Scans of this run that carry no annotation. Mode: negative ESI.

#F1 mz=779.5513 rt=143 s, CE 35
{733.545, 100}; {494.395, 23}; {476.384, 23}; {441.778, 10}; {282.110, 10}; {363.186, 9}; {286.806, 9}; {509.975, 9}; {201.951, 9}; {168.113, 8}

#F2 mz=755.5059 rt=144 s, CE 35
{719.530, 100}; {755.503, 83}; {709.509, 48}; {494.394, 41}; {458.502, 28}; {476.384, 25}; {498.794, 25}; {486.517, 23}; {363.692, 22}; {302.153, 22}

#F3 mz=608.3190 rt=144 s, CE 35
{196.108, 100}; {112.985, 93}; {161.005, 85}; {77.012, 77}; {82.067, 77}

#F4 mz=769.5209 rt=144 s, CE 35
{769.521, 100}; {112.985, 44}; {733.548, 41}; {731.528, 34}; {476.381, 26}; {494.396, 24}; {644.030, 24}; {684.317, 24}; {236.015, 23}; {751.487, 23}

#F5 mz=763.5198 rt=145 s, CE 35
{717.514, 100}; {627.519, 45}; {492.379, 29}; {717.570, 14}; {522.389, 10}; {411.259, 8}; {322.274, 8}; {107.069, 7}; {365.242, 6}; {192.041, 6}

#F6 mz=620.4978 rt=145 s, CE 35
{620.499, 100}; {110.072, 9}; {154.061, 8}; {225.221, 7}; {88.049, 6}; {359.896, 6}; {399.945, 6}; {377.420, 6}; {253.121, 5}; {86.056, 5}

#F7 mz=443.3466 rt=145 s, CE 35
{102.956, 100}; {110.975, 42}; {201.167, 37}; {233.034, 35}; {126.993, 34}; {107.019, 33}; {138.959, 30}; {70.961, 30}

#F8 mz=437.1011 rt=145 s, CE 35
{437.101, 100}; {421.070, 40}; {422.078, 38}

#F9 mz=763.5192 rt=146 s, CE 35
{719.530, 100}; {476.384, 24}; {494.394, 24}; {719.377, 11}; {168.113, 9}; {629.519, 9}; {411.260, 8}; {524.403, 7}; {151.087, 6}; {476.004, 5}

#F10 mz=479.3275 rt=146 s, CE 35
{479.328, 100}; {78.958, 10}; {325.901, 7}; {209.813, 7}; {401.195, 7}; {288.771, 7}; {368.017, 7}; {306.002, 6}; {88.964, 6}; {316.185, 6}

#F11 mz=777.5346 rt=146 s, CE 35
{731.530, 100}; {492.378, 40}; {522.389, 17}; {151.087, 9}; {130.086, 8}; {474.368, 8}; {617.820, 7}; {519.618, 7}; {186.123, 6}; {702.501, 6}

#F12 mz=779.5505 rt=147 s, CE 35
{733.545, 100}; {494.394, 24}; {476.383, 23}; {524.404, 12}; {130.086, 6}; {168.113, 5}; {151.087, 4}; {425.274, 4}

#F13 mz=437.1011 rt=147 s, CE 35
{423.076, 100}; {424.084, 92}; {422.074, 7}; {424.118, 4}; {301.058, 3}

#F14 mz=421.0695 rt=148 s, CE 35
{89.024, 100}; {357.281, 96}; {148.956, 54}; {216.943, 48}; {375.272, 44}; {239.877, 29}; {66.946, 26}

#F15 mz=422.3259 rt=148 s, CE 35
{244.009, 100}; {376.105, 73}; {204.115, 26}; {220.237, 26}; {107.080, 25}; {89.024, 24}; {69.984, 22}

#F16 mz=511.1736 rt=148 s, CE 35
{333.072, 100}; {465.169, 65}; {315.061, 24}; {102.956, 15}; {225.999, 10}; {184.042, 9}; {112.985, 8}; {445.780, 8}; {359.411, 8}; {158.974, 8}

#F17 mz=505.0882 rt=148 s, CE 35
{441.193, 100}; {437.101, 31}; {422.078, 12}; {421.069, 5}; {459.204, 4}; {259.081, 4}; {232.922, 3}; {164.927, 3}

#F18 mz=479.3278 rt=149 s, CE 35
{479.328, 100}; {78.958, 5}; {93.930, 4}; {297.216, 4}; {130.983, 3}; {392.038, 3}; {433.331, 3}; {459.030, 3}; {218.827, 3}; {207.191, 3}

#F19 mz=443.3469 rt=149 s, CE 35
{102.956, 100}; {328.868, 43}; {110.975, 40}; {107.110, 31}; {140.996, 30}; {238.930, 30}; {246.009, 30}; {112.985, 29}; {139.102, 27}; {266.741, 26}

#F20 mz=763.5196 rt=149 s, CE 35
{717.514, 100}; {627.518, 93}; {492.379, 29}; {151.086, 19}; {717.572, 18}; {522.389, 16}; {474.365, 11}; {354.869, 10}; {478.364, 9}; {510.965, 8}

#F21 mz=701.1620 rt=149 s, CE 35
{655.423, 100}; {223.028, 93}; {91.022, 69}; {239.059, 59}; {586.756, 52}; {265.252, 52}; {354.792, 46}; {635.999, 44}; {107.035, 44}; {694.266, 44}

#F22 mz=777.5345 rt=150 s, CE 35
{731.530, 100}; {492.378, 27}; {522.390, 18}; {151.087, 10}; {474.367, 6}; {130.086, 5}; {425.272, 4}; {312.266, 3}; {422.334, 3}; {381.940, 3}

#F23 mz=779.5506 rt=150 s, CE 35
{733.545, 100}; {494.394, 20}; {476.383, 20}; {524.402, 11}; {168.114, 6}; {186.124, 5}; {522.425, 5}; {504.417, 5}; {151.087, 5}; {425.274, 4}

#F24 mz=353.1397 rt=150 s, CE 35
{353.140, 100}; {116.928, 32}; {99.925, 9}; {196.058, 6}; {264.807, 6}; {100.933, 6}; {350.064, 6}; {301.010, 6}; {67.052, 5}; {315.386, 5}

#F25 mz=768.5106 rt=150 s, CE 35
{733.546, 100}; {723.528, 35}; {731.534, 31}; {494.391, 29}; {223.804, 23}; {211.224, 23}; {300.197, 21}; {158.975, 21}; {199.095, 20}; {149.863, 17}

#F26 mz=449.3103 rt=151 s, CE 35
{173.407, 100}; {147.312, 64}; {147.321, 25}; {147.331, 22}; {147.293, 21}; {147.302, 20}; {147.339, 13}; {75.399, 12}; {98.585, 12}; {80.490, 12}

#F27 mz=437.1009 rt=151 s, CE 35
{437.101, 100}; {422.078, 41}; {421.070, 40}

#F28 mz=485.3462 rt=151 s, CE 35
{255.232, 100}; {111.081, 60}; {485.350, 57}; {80.887, 45}; {432.082, 43}; {226.077, 39}

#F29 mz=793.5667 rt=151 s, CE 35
{747.560, 100}; {522.425, 22}; {504.414, 12}; {552.436, 11}; {624.521, 8}; {203.973, 7}; {375.699, 7}; {302.690, 6}; {285.716, 6}; {268.074, 6}

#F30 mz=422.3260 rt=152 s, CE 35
{244.009, 100}; {376.105, 63}; {89.024, 38}; {218.781, 32}; {147.160, 30}; {328.030, 29}; {285.227, 28}; {249.921, 27}; {98.113, 27}; {189.872, 26}

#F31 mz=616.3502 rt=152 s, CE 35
{481.298, 100}; {571.346, 89}; {480.295, 32}; {555.312, 9}; {159.807, 9}; {463.289, 9}; {88.002, 9}; {375.236, 8}; {293.701, 8}; {576.241, 8}

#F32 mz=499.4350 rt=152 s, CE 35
{499.435, 100}; {125.096, 14}; {255.231, 10}; {100.933, 6}; {268.796, 5}; {105.007, 5}; {216.222, 5}; {490.779, 4}

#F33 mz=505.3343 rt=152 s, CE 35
{441.194, 100}; {505.334, 41}; {437.100, 10}; {231.068, 9}; {255.232, 8}; {75.069, 7}; {164.926, 7}; {368.260, 6}; {184.972, 6}; {172.799, 6}

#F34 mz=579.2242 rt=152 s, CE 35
{579.225, 100}; {505.275, 26}; {112.985, 20}; {543.250, 20}; {507.271, 17}; {573.335, 16}; {431.349, 15}; {338.916, 13}

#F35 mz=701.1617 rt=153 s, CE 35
{223.028, 100}; {107.049, 57}; {405.145, 56}; {523.115, 55}; {124.865, 54}; {614.154, 48}; {333.359, 47}

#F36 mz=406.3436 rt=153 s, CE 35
{332.269, 100}; {80.965, 29}; {82.877, 26}; {72.897, 23}; {90.993, 22}

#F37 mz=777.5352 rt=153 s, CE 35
{731.530, 100}; {492.377, 19}; {522.389, 14}; {151.087, 9}; {186.124, 7}; {460.278, 5}; {130.086, 5}; {474.367, 4}; {510.599, 4}; {392.690, 4}

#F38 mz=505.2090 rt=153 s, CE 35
{441.194, 100}; {259.082, 14}; {164.927, 14}; {174.956, 14}; {239.067, 13}; {246.129, 13}; {231.068, 13}; {145.046, 12}; {231.777, 11}; {192.229, 11}

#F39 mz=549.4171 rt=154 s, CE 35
{549.417, 100}; {96.959, 6}; {173.408, 3}

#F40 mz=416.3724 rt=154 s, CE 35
{403.113, 100}; {388.089, 49}; {374.075, 46}; {375.082, 21}; {124.115, 19}; {284.845, 18}

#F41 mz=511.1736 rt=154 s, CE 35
{333.072, 100}; {465.168, 82}; {315.061, 35}; {102.956, 17}; {238.930, 14}; {98.857, 9}; {103.073, 8}; {383.795, 8}; {116.921, 8}; {245.011, 8}

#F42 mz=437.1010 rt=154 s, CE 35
{437.101, 100}; {421.070, 50}; {422.078, 37}; {164.926, 2}

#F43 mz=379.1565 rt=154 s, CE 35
{174.955, 100}; {146.960, 38}; {242.942, 21}; {116.928, 8}; {379.157, 7}; {185.818, 5}; {292.099, 4}; {108.992, 4}; {86.878, 4}; {251.289, 4}

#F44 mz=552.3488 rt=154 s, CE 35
{112.985, 100}; {506.290, 68}; {107.087, 28}; {479.913, 27}; {215.919, 27}; {436.175, 25}; {431.353, 25}; {73.938, 25}; {338.918, 24}; {222.188, 24}

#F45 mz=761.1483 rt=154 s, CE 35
{165.039, 100}; {383.073, 100}; {299.024, 93}; {376.162, 92}; {212.175, 89}; {244.751, 86}; {556.587, 86}; {349.898, 76}; {124.950, 67}; {145.842, 65}

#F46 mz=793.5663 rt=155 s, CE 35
{747.561, 100}; {504.415, 16}; {522.425, 16}; {645.257, 6}; {411.259, 5}; {552.430, 5}; {579.477, 5}; {615.709, 4}; {199.767, 4}; {755.788, 4}

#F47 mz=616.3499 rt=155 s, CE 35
{549.418, 100}; {481.297, 62}; {571.347, 48}; {480.296, 19}; {555.321, 9}; {463.286, 7}; {564.559, 6}; {403.759, 5}; {498.356, 5}; {131.108, 5}

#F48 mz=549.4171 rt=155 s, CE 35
{96.960, 100}; {471.351, 81}; {95.017, 79}; {231.809, 77}; {73.900, 74}; {463.273, 73}

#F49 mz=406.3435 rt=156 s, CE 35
{332.267, 100}; {112.895, 58}; {287.300, 51}; {124.970, 50}; {391.760, 47}

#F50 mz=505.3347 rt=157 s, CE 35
{505.334, 100}; {174.955, 48}; {381.366, 37}; {129.937, 36}; {362.412, 35}; {280.901, 35}; {275.925, 32}; {239.758, 31}; {393.804, 31}; {72.012, 28}

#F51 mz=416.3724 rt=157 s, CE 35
{84.009, 100}; {372.326, 71}; {92.050, 32}; {136.040, 31}; {230.003, 30}; {241.808, 27}

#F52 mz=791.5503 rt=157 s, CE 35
{745.545, 100}; {520.410, 16}; {151.087, 7}; {550.419, 6}; {214.222, 6}; {239.165, 6}; {173.924, 5}; {244.019, 5}; {279.919, 5}; {107.034, 4}

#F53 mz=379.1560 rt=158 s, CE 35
{174.955, 100}; {146.960, 26}; {379.157, 11}; {242.942, 11}; {99.925, 4}; {116.928, 4}; {153.037, 4}; {66.021, 4}; {321.006, 4}; {80.878, 4}

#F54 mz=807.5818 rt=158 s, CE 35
{761.577, 100}; {504.416, 27}; {522.424, 23}; {552.435, 15}; {299.024, 11}; {310.669, 10}; {629.316, 8}; {223.028, 8}; {471.204, 7}; {151.087, 6}

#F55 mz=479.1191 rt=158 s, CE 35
{405.169, 100}; {443.143, 50}; {441.146, 37}; {479.120, 36}; {433.331, 17}; {361.181, 10}; {321.831, 8}; {291.244, 8}; {353.019, 8}; {239.884, 8}

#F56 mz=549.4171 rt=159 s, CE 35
{549.417, 100}; {96.959, 5}

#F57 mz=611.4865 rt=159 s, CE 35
{279.231, 100}; {611.479, 47}; {578.478, 47}; {260.082, 40}; {272.863, 39}; {134.079, 39}; {479.243, 37}; {95.116, 36}; {392.143, 36}; {526.791, 34}

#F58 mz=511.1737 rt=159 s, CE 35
{333.071, 100}; {465.169, 62}; {315.062, 27}; {238.930, 14}; {100.933, 12}; {245.011, 12}; {102.956, 12}; {278.258, 11}; {166.964, 11}; {84.027, 10}

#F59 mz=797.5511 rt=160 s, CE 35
{761.577, 100}; {797.550, 68}; {504.416, 39}; {522.424, 28}; {427.073, 21}; {571.799, 19}; {359.666, 18}; {563.682, 17}; {683.442, 17}; {295.682, 16}

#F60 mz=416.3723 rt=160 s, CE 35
{84.008, 100}; {176.842, 32}; {399.212, 31}; {314.257, 29}; {389.081, 29}; {239.778, 29}; {95.088, 28}; {66.957, 25}; {128.869, 24}

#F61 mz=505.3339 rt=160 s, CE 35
{505.333, 100}; {96.959, 74}; {246.254, 22}; {171.911, 19}; {403.004, 19}; {146.961, 19}; {258.144, 18}; {164.926, 17}

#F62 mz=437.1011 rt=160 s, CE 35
{437.101, 100}; {421.070, 43}; {422.078, 35}; {164.926, 8}; {165.829, 4}; {88.932, 4}; {172.925, 4}

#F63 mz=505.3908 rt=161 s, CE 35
{505.391, 100}; {96.959, 9}; {164.927, 3}; {96.963, 2}; {441.443, 2}; {411.342, 2}; {135.878, 2}; {375.376, 2}; {168.050, 2}; {205.889, 2}

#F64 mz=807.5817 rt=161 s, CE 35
{761.576, 100}; {522.425, 30}; {504.414, 29}; {552.437, 12}; {165.040, 10}; {223.027, 10}; {130.087, 9}; {761.422, 7}; {168.113, 7}; {299.025, 7}

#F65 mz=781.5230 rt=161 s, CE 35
{745.546, 100}; {781.522, 71}; {735.552, 37}; {520.412, 28}; {525.960, 24}; {386.775, 24}; {298.975, 24}; {536.350, 23}; {337.938, 23}; {333.250, 22}

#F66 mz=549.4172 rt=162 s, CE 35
{549.416, 100}; {96.959, 8}; {531.441, 4}; {320.684, 2}; {302.038, 2}; {377.291, 2}; {534.019, 2}; {94.019, 2}; {208.916, 2}; {224.765, 2}

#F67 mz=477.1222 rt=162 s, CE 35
{441.147, 100}; {405.169, 83}; {477.121, 44}; {178.034, 39}; {205.212, 33}; {189.071, 33}; {142.821, 32}

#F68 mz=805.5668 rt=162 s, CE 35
{759.560, 100}; {627.518, 34}; {520.410, 29}; {550.420, 17}; {425.273, 10}; {502.398, 10}; {151.087, 10}; {186.124, 8}; {383.710, 8}; {350.305, 7}

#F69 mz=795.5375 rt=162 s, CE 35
{759.561, 100}; {795.539, 54}; {520.411, 30}; {668.820, 26}; {219.271, 25}; {303.102, 24}; {429.678, 23}; {266.768, 23}; {321.323, 23}; {698.308, 22}

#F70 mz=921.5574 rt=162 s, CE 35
{100.933, 100}; {158.975, 83}; {115.920, 61}; {368.165, 39}; {408.174, 38}; {338.145, 37}; {308.136, 32}; {449.358, 31}; {253.735, 29}; {183.205, 27}

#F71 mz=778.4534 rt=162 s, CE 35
{732.451, 100}; {581.517, 75}; {629.663, 69}; {321.901, 68}; {337.183, 66}; {426.355, 62}; {376.987, 60}; {252.058, 58}; {212.165, 53}; {176.835, 51}

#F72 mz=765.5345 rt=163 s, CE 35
{719.530, 100}; {476.384, 32}; {494.395, 23}; {524.403, 13}; {238.868, 13}; {645.776, 12}; {530.910, 12}; {124.851, 11}; {443.965, 11}; {129.959, 9}

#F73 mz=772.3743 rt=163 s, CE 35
{158.974, 100}; {100.933, 79}; {462.283, 74}; {726.476, 69}; {594.383, 53}; {472.007, 48}; {212.867, 48}; {244.912, 42}; {115.920, 42}; {264.172, 40}

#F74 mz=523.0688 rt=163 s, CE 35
{405.168, 100}; {487.094, 47}; {521.494, 39}; {318.831, 38}; {112.985, 37}; {467.208, 34}; {238.819, 33}; {311.883, 33}; {401.241, 32}; {482.439, 31}

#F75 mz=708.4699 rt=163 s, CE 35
{708.475, 100}; {371.253, 12}; {432.952, 10}; {337.313, 10}; {355.322, 10}; {395.225, 9}; {124.922, 9}; {137.054, 9}; {139.105, 9}; {161.947, 9}

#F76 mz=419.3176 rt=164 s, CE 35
{89.024, 100}; {375.273, 36}; {357.282, 34}; {148.956, 22}; {291.737, 17}; {142.902, 15}; {152.922, 15}; {184.917, 15}; {296.799, 14}; {134.885, 14}

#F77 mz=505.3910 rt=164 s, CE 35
{505.391, 100}; {96.959, 8}; {173.407, 3}

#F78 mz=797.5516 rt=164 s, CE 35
{797.549, 100}; {761.575, 97}; {504.412, 33}; {759.565, 27}; {328.941, 21}; {130.087, 21}; {520.410, 20}; {607.630, 19}; {605.856, 19}; {316.055, 17}

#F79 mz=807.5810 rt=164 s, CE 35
{761.575, 100}; {522.424, 23}; {504.414, 17}; {223.028, 11}; {761.425, 9}; {552.435, 9}; {209.002, 5}; {430.488, 5}; {629.325, 5}; {290.758, 5}

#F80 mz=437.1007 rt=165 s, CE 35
{437.101, 100}; {422.078, 51}; {421.069, 44}; {164.926, 12}; {331.914, 9}; {67.011, 8}; {249.025, 8}; {191.018, 8}; {201.138, 8}; {92.114, 8}

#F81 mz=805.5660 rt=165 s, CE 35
{759.561, 100}; {627.518, 35}; {520.409, 26}; {550.422, 13}; {151.087, 12}; {502.398, 12}; {186.124, 8}; {425.274, 6}; {350.304, 6}; {504.529, 5}

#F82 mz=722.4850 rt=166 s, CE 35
{722.491, 100}; {677.467, 4}; {96.960, 3}; {632.979, 3}; {161.953, 3}; {152.820, 3}; {107.007, 2}; {254.289, 2}; {110.038, 2}; {310.185, 2}

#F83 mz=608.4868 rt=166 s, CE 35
{608.488, 100}; {209.118, 48}; {327.215, 44}; {171.101, 23}; {554.485, 18}; {264.905, 18}; {430.134, 17}; {178.199, 17}; {195.781, 16}; {222.747, 16}

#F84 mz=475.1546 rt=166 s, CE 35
{165.055, 100}; {475.156, 43}; {209.044, 36}; {137.060, 14}; {181.049, 8}; {186.928, 8}; {254.916, 8}; {268.075, 7}; {306.972, 6}; {330.117, 6}

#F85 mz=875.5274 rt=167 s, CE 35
{875.525, 100}; {615.353, 17}; {277.017, 9}; {277.180, 9}; {683.173, 9}; {298.227, 8}; {667.136, 8}; {123.026, 6}; {118.151, 6}; {104.883, 5}

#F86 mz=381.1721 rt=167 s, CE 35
{116.928, 100}; {381.171, 75}; {244.887, 71}; {322.195, 51}; {161.079, 50}; {230.127, 48}; {240.998, 46}; {67.002, 45}

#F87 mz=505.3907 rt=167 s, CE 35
{505.391, 100}; {96.959, 8}

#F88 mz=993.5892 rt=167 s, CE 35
{395.242, 100}; {360.294, 12}; {367.315, 12}; {350.395, 11}; {438.875, 11}; {248.874, 11}; {220.169, 10}; {175.119, 10}; {155.978, 10}; {152.059, 10}

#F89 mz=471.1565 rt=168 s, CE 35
{471.156, 100}; {443.305, 22}; {139.006, 20}; {399.121, 10}; {217.868, 9}; {425.116, 8}; {383.738, 7}; {116.050, 7}; {427.312, 6}; {434.102, 6}

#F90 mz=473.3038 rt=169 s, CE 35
{473.305, 100}; {219.866, 65}; {401.121, 58}; {146.898, 29}; {369.278, 28}; {123.085, 26}; {139.006, 26}; {365.180, 26}; {433.500, 25}; {75.108, 24}

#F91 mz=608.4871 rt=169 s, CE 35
{608.488, 100}; {171.102, 37}; {209.117, 37}; {327.216, 29}; {185.117, 8}; {197.117, 6}; {296.239, 6}; {137.096, 6}; {298.074, 5}; {155.107, 5}

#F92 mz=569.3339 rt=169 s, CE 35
{392.235, 100}; {524.331, 83}; {391.232, 46}; {480.296, 13}; {510.346, 8}; {261.095, 7}; {405.166, 7}; {155.112, 6}

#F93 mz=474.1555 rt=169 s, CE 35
{474.156, 100}; {220.868, 21}; {434.864, 6}; {333.803, 6}; {375.373, 5}

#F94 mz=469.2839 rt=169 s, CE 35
{469.284, 100}; {116.050, 41}; {352.226, 26}; {333.071, 8}; {286.073, 7}; {423.121, 4}; {326.246, 3}; {425.294, 3}; {315.060, 2}; {112.985, 2}

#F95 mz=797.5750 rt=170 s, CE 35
{465.302, 100}; {96.959, 10}; {761.572, 8}; {609.386, 8}; {751.561, 6}; {593.387, 5}; {151.086, 4}; {408.104, 4}; {530.785, 4}; {237.993, 3}

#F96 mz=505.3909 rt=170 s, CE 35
{505.391, 100}; {96.959, 5}; {469.284, 2}; {402.134, 1}

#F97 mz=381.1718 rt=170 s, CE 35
{381.172, 100}; {116.928, 40}; {99.925, 14}; {174.956, 6}; {139.054, 6}; {89.920, 6}; {183.235, 5}; {184.077, 5}; {128.033, 5}

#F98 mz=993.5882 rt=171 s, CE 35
{947.564, 100}; {829.637, 99}; {338.078, 87}; {356.928, 84}; {157.155, 77}; {153.154, 62}; {119.854, 57}; {118.087, 54}; {109.859, 54}; {111.888, 54}

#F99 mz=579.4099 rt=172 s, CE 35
{533.405, 100}; {295.176, 64}; {561.485, 8}; {102.957, 7}; {225.043, 6}; {113.071, 6}; {194.899, 6}; {154.180, 5}; {266.327, 5}; {180.196, 5}

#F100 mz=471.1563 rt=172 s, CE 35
{471.157, 100}; {139.006, 47}; {116.050, 21}; {217.869, 17}; {425.355, 16}; {73.930, 11}; {72.965, 11}; {378.842, 11}; {102.882, 11}; {144.896, 10}

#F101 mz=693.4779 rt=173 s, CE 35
{648.475, 100}; {423.340, 20}; {405.329, 14}; {453.349, 11}; {422.336, 10}; {404.326, 9}; {116.071, 8}; {630.319, 8}; {648.338, 6}; {648.534, 5}

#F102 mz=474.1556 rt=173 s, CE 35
{474.156, 100}; {220.867, 15}; {72.036, 15}; {324.333, 15}; {71.097, 14}; {311.027, 13}

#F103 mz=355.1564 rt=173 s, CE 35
{116.928, 100}; {117.928, 62}; {99.925, 35}; {100.933, 23}; {116.050, 18}; {100.925, 17}; {101.933, 13}; {312.168, 10}; {115.920, 9}; {85.938, 9}

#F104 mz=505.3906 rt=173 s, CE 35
{505.391, 100}; {469.284, 37}; {96.959, 12}; {116.050, 10}; {164.927, 9}; {113.911, 8}; {215.164, 8}; {209.267, 8}; {79.008, 8}

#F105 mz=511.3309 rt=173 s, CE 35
{273.102, 100}; {333.072, 74}; {255.232, 52}; {465.168, 52}; {511.331, 31}; {116.050, 29}; {315.061, 16}; {156.045, 11}; {225.999, 8}; {333.092, 7}

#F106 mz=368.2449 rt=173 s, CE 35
{324.092, 100}; {296.097, 60}; {224.076, 60}; {199.045, 29}; {324.268, 20}; {268.065, 19}; {183.050, 18}; {156.998, 13}; {181.034, 10}; {266.014, 9}

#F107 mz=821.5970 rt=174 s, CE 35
{775.592, 100}; {550.456, 26}; {532.446, 25}; {580.466, 9}; {151.087, 6}; {186.123, 4}; {168.113, 4}; {186.205, 3}

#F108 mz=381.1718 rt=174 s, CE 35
{381.172, 100}; {116.928, 40}; {99.925, 12}; {100.933, 6}; {115.920, 6}; {84.938, 6}; {337.183, 4}; {176.900, 3}; {244.886, 2}; {369.172, 2}

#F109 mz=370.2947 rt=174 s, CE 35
{158.060, 100}; {254.172, 47}; {135.113, 45}; {164.836, 44}; {63.974, 44}; {126.000, 41}

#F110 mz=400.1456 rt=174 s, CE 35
{400.145, 100}; {191.143, 70}; {220.109, 68}; {88.874, 64}; {94.990, 60}; {69.906, 59}

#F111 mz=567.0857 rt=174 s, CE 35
{521.406, 100}; {283.176, 62}; {299.025, 44}; {529.872, 17}; {134.051, 15}; {504.012, 15}; {175.906, 14}; {454.345, 14}; {121.098, 14}; {149.993, 14}

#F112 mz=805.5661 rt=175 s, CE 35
{761.575, 100}; {522.424, 17}; {629.326, 13}; {761.419, 13}; {504.414, 11}; {532.445, 10}; {629.521, 10}; {628.522, 10}; {552.434, 9}; {228.231, 7}

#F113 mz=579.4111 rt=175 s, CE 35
{295.176, 100}; {533.404, 48}; {497.947, 36}; {229.975, 33}; {293.776, 32}; {435.924, 32}; {75.976, 29}

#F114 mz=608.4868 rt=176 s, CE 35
{171.102, 100}; {155.106, 66}; {608.490, 58}; {180.036, 53}; {600.083, 51}; {238.035, 48}; {218.076, 46}; {115.920, 46}; {128.114, 45}; {99.971, 43}

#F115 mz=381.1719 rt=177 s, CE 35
{381.172, 100}; {116.928, 34}; {99.925, 11}; {100.933, 8}; {84.938, 4}; {115.920, 4}; {337.182, 4}; {244.886, 1}; {319.172, 1}; {369.172, 1}

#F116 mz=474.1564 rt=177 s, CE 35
{173.403, 100}; {474.157, 60}; {173.412, 18}; {130.391, 15}; {221.861, 14}; {91.819, 14}; {256.411, 13}; {145.123, 13}; {262.415, 13}; {186.644, 13}

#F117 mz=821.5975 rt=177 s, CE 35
{775.591, 100}; {532.446, 23}; {550.456, 23}; {580.466, 12}; {158.975, 5}; {168.113, 4}; {186.124, 4}; {151.087, 4}; {100.933, 4}

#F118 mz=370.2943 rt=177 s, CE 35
{112.985, 100}; {326.089, 89}; {266.313, 61}; {282.331, 58}; {320.771, 52}; {129.917, 50}; {95.073, 50}; {61.058, 47}

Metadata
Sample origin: Homo sapiens
MS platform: Obitrap ID-X Tribrid
Time: 834 days post-mortem
Method: HILIC, negative ESI, metabolomics
Clinical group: deceased body donor
Material: tibial bone
Decomposition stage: Skeletonised
Project: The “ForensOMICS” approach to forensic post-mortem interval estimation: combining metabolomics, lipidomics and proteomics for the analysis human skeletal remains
